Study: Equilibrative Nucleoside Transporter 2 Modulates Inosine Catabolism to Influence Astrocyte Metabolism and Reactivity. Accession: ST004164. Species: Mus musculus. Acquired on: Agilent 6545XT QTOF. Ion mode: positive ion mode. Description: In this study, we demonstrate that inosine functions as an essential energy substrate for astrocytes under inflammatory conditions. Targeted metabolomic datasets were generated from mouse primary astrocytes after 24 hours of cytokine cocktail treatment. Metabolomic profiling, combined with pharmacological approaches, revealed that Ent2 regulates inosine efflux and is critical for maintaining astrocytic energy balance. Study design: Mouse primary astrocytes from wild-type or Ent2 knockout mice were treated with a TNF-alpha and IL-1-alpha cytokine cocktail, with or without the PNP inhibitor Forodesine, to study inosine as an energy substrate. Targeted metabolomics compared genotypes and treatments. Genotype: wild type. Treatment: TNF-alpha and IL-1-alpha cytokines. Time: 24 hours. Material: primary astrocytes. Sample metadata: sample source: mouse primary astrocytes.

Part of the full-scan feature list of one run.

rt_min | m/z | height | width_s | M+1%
0.88 | 842.901 | 4.5e2 | 6 | -
0.88 | 1078.863 | 3.0e2 | 3 | -
0.88 | 1191.851 | 2.8e2 | 5 | -
0.90 | 251.998 | 1.0e3 | 11 | -
0.90 | 1074.869 | 7.5e2 | 7 | -
0.90 | 838.907 | 6.1e2 | 10 | -
0.90 | 1076.866 | 5.1e2 | 7 | -
0.90 | 478.321 | 4.4e2 | 2 | -
0.91 | 957.887 | 8.1e2 | 7 | -
0.92 | 246.242 | 1.0e3 | 2 | -
0.93 | 345.187 | 1.3e3 | 1 | -
0.93 | 59.049 | 1.2e3 | 4 | -
0.93 | 520.331 | 1.2e3 | 2 | -
0.93 | 279.180 | 1.2e3 | 3 | -
0.93 | 301.161 | 1.1e3 | 2 | -
0.93 | 323.206 | 9.9e2 | 2 | -
0.93 | 564.356 | 8.6e2 | 1 | -
0.93 | 389.214 | 8.6e2 | 1 | -
0.93 | 103.075 | 6.0e2 | 3 | -
0.93 | 245.135 | 5.4e2 | 2 | -
0.93 | 226.180 | 4.8e2 | 8 | -
0.93 | 87.044 | 4.1e2 | 4 | -
0.93 | 349.182 | 8.5e2 | 3 | -
0.93 | 393.208 | 7.7e2 | 2 | -
0.93 | 172.132 | 6.7e2 | 9 | -
0.93 | 196.168 | 2.8e2 | 2 | -
0.94 | 344.227 | 1.3e3 | 8 | -
0.94 | 143.018 | 9.8e2 | 4 | -
0.94 | 158.996 | 5.3e2 | 4 | -
0.94 | 126.021 | 3.7e2 | 2 | -
0.94 | 124.076 | 3.3e2 | 3 | -
0.95 | 305.157 | 1.2e3 | 5 | -
0.95 | 101.008 | 9.6e2 | 4 | -
0.95 | 327.200 | 8.6e2 | 12 | -
0.95 | 104.106 | 6.4e2 | 14 | -
0.95 | 125.025 | 4.8e2 | 4 | -
0.95 | 84.996 | 4.5e2 | 2 | -
0.95 | 434.311 | 4.4e2 | 8 | -
0.95 | 728.877 | 4.0e2 | 20 | -
0.96 | 141.109 | 8.7e2 | 5 | -
0.96 | 163.959 | 6.7e2 | 6 | -
0.96 | 129.102 | 5.3e2 | 15 | -
0.96 | 726.880 | 5.0e2 | 20 | -
0.96 | 152.070 | 4.9e2 | 12 | -
0.96 | 179.937 | 3.8e2 | 5 | -
0.96 | 138.910 | 3.8e2 | 5 | -
0.96 | 474.266 | 3.6e2 | 8 | -
0.96 | 83.998 | 3.2e2 | 4 | -
0.96 | 112.095 | 2.9e2 | 3 | -
0.99 | 134.063 | 2.9e2 | 3 | -
1.00 | 144.015 | 4.0e2 | 4 | -
1.00 | 72.081 | 3.5e2 | 4 | -
1.01 | 146.164 | 6.6e2 | 7 | -
1.02 | 74.096 | 4.3e2 | 14 | -
1.03 | 473.263 | 1.3e3 | 10 | -
1.03 | 129.138 | 7.0e2 | 8 | -
1.03 | 158.165 | 4.2e2 | 12 | -
1.03 | 99.971 | 3.3e2 | 5 | -
1.03 | 203.222 | 8.2e2 | 8 | -
1.07 | 105.954 | 4.7e2 | 18 | -
1.07 | 725.919 | 2.9e2 | 3 | -
1.08 | 492.915 | 3.4e2 | 7 | -
1.08 | 118.032 | 3.1e2 | 3 | -
1.09 | 95.060 | 3.5e2 | 11 | -
1.09 | 87.044 | 3.2e2 | 7 | -
1.09 | 838.909 | 3.2e2 | 3 | -
1.10 | 133.086 | 1.2e3 | 9 | -
1.10 | 300.201 | 5.9e2 | 12 | -
1.10 | 175.152 | 5.1e2 | 11 | -
1.11 | 257.971 | 1.2e3 | 3 | -
1.11 | 157.096 | 1.0e3 | 4 | -
1.11 | 202.179 | 8.5e2 | 3 | -
1.11 | 177.112 | 5.4e2 | 9 | -
1.11 | 147.988 | 4.4e2 | 5 | -
1.11 | 84.002 | 3.0e2 | 5 | -
1.12 | 366.000 | 1.1e3 | 3 | -
1.12 | 227.176 | 1.1e3 | 4 | -
1.12 | 226.180 | 6.0e2 | 3 | -
1.12 | 402.071 | 5.0e2 | 2 | -
1.12 | 143.081 | 4.4e2 | 5 | -
1.12 | 110.047 | 2.6e2 | 2 | -
1.13 | 130.159 | 8.9e2 | 14 | -
1.13 | 255.181 | 7.7e2 | 7 | -
1.13 | 82.052 | 4.3e2 | 6 | -
1.13 | 109.076 | 3.7e2 | 2 | -
1.13 | 196.125 | 3.4e2 | 3 | -
1.13 | 141.138 | 2.7e2 | 2 | -
1.13 | 386.082 | 6.4e2 | 6 | -
1.13 | 222.112 | 4.7e2 | 15 | -
1.14 | 144.926 | 3.1e2 | 2 | -
1.16 | 721.925 | 3.3e2 | 5 | -
1.17 | 228.195 | 4.8e2 | 15 | -
1.18 | 399.346 | 5.7e2 | 9 | -
1.18 | 137.097 | 5.4e2 | 4 | -
1.19 | 99.044 | 1.1e3 | 17 | -
1.19 | 425.362 | 3.9e2 | 8 | -
1.19 | 151.112 | 3.8e2 | 2 | -
1.19 | 251.998 | 3.8e2 | 6 | -
1.19 | 251.981 | 3.6e2 | 7 | -
1.19 | 166.061 | 3.5e2 | 8 | -
1.19 | 731.836 | 2.9e2 | 4 | -
1.20 | 111.044 | 5.4e2 | 4 | -
1.20 | 487.960 | 5.0e2 | 6 | -
1.20 | 375.934 | 4.3e2 | 19 | -
1.21 | 181.123 | 6.6e2 | 12 | -
1.21 | 134.063 | 4.6e2 | 6 | -
1.21 | 428.284 | 4.5e2 | 6 | -
1.21 | 203.976 | 3.8e2 | 5 | -
1.21 | 209.154 | 3.6e2 | 7 | -
1.21 | 193.122 | 3.4e2 | 9 | -
1.22 | 102.128 | 9.1e2 | 5 | -
1.22 | 169.085 | 8.3e2 | 16 | -
1.22 | 139.972 | 7.9e2 | 10 | -
1.22 | 84.003 | 5.9e2 | 7 | -
1.22 | 55.989 | 5.7e2 | 5 | -
1.22 | 165.146 | 5.6e2 | 4 | -
1.22 | 255.194 | 3.5e2 | 2 | -
1.22 | 179.107 | 3.5e2 | 5 | -
1.22 | 90.091 | 3.3e2 | 6 | -
1.22 | 141.969 | 3.1e2 | 5 | -
1.23 | 59.049 | 1.2e3 | 6 | -
1.23 | 226.158 | 6.5e2 | 5 | -
1.23 | 153.091 | 6.2e2 | 8 | -
1.23 | 157.943 | 5.8e2 | 7 | -
1.23 | 159.059 | 4.9e2 | 4 | -
1.23 | 192.138 | 4.8e2 | 5 | -
1.23 | 373.936 | 4.7e2 | 18 | -
1.23 | 165.091 | 3.9e2 | 6 | -
1.23 | 142.092 | 3.7e2 | 2 | -
1.23 | 389.911 | 3.3e2 | 4 | -
1.23 | 149.096 | 3.3e2 | 2 | -
1.23 | 316.321 | 2.8e2 | 4 | -
1.23 | 74.096 | 1.3e3 | 6 | -
1.23 | 111.080 | 1.0e3 | 6 | -
1.23 | 118.013 | 6.8e2 | 7 | -
1.23 | 101.040 | 6.0e2 | 5 | -
1.23 | 391.908 | 3.6e2 | 4 | -
1.23 | 227.160 | 3.5e2 | 3 | -
1.23 | 277.180 | 3.3e2 | 2 | -
1.24 | 81.070 | 1.3e3 | 7 | -
1.24 | 88.112 | 7.4e2 | 5 | -
1.24 | 317.174 | 5.7e2 | 3 | -
1.24 | 224.200 | 4.7e2 | 3 | -
1.24 | 248.051 | 4.1e2 | 3 | -
1.24 | 208.169 | 4.0e2 | 5 | -
1.24 | 472.310 | 3.8e2 | 5 | -
1.24 | 85.910 | 3.3e2 | 6 | -
1.24 | 86.970 | 3.0e2 | 3 | -
1.24 | 105.070 | 2.9e2 | 5 | -
1.24 | 118.122 | 2.9e2 | 4 | -
1.25 | 106.066 | 1.4e3 | 5 | -
1.25 | 288.288 | 9.3e2 | 8 | -
1.25 | 118.978 | 6.7e2 | 6 | -
1.25 | 183.102 | 6.6e2 | 23 | -
1.25 | 176.875 | 6.5e2 | 5 | -
1.25 | 213.146 | 4.9e2 | 5 | -
1.25 | 516.335 | 3.9e2 | 5 | -
1.25 | 197.118 | 3.5e2 | 4 | -
1.25 | 172.112 | 3.4e2 | 4 | -
1.25 | 57.034 | 3.4e2 | 8 | -
1.25 | 204.138 | 3.3e2 | 4 | -
1.25 | 240.195 | 3.2e2 | 4 | -
1.25 | 283.152 | 2.5e2 | 4 | -
1.26 | 83.050 | 1.3e3 | 4 | -
1.26 | 212.143 | 1.2e3 | 5 | -
1.26 | 120.081 | 1.1e3 | 5 | -
1.26 | 235.018 | 1.0e3 | 7 | -
1.26 | 109.101 | 9.6e2 | 9 | -
1.26 | 461.041 | 7.6e2 | 4 | -
1.26 | 178.122 | 6.2e2 | 5 | -
1.26 | 182.154 | 5.6e2 | 4 | -
1.26 | 135.117 | 4.2e2 | 6 | -
1.26 | 560.363 | 3.7e2 | 2 | -
1.27 | 103.086 | 1.4e3 | 23 | -
1.27 | 154.123 | 1.3e3 | 5 | -
1.27 | 372.139 | 1.2e3 | 4 | -
1.27 | 121.101 | 1.1e3 | 9 | -
1.27 | 115.076 | 1.0e3 | 11 | -
1.27 | 134.096 | 9.4e2 | 4 | -
1.27 | 161.107 | 6.2e2 | 4 | -
1.27 | 135.104 | 5.6e2 | 4 | -
1.27 | 168.137 | 5.4e2 | 4 | -
1.27 | 95.024 | 5.4e2 | 6 | -
1.27 | 191.154 | 5.3e2 | 3 | -
1.27 | 196.133 | 5.1e2 | 4 | -
1.27 | 374.945 | 4.8e2 | 3 | -
1.27 | 147.091 | 4.5e2 | 3 | -
1.27 | 390.918 | 4.4e2 | 3 | -
1.27 | 346.125 | 4.0e2 | 3 | -
1.27 | 270.978 | 3.7e2 | 3 | -
1.28 | 198.148 | 1.3e3 | 3 | -
1.28 | 178.158 | 1.2e3 | 5 | -
1.28 | 79.054 | 1.1e3 | 5 | -
1.28 | 113.060 | 9.9e2 | 17 | -
1.28 | 128.106 | 9.8e2 | 2 | -
1.28 | 170.117 | 9.7e2 | 5 | -
1.28 | 139.075 | 9.5e2 | 7 | -
1.28 | 96.080 | 7.1e2 | 5 | -
1.28 | 180.101 | 6.1e2 | 5 | -
1.28 | 140.106 | 6.0e2 | 4 | -
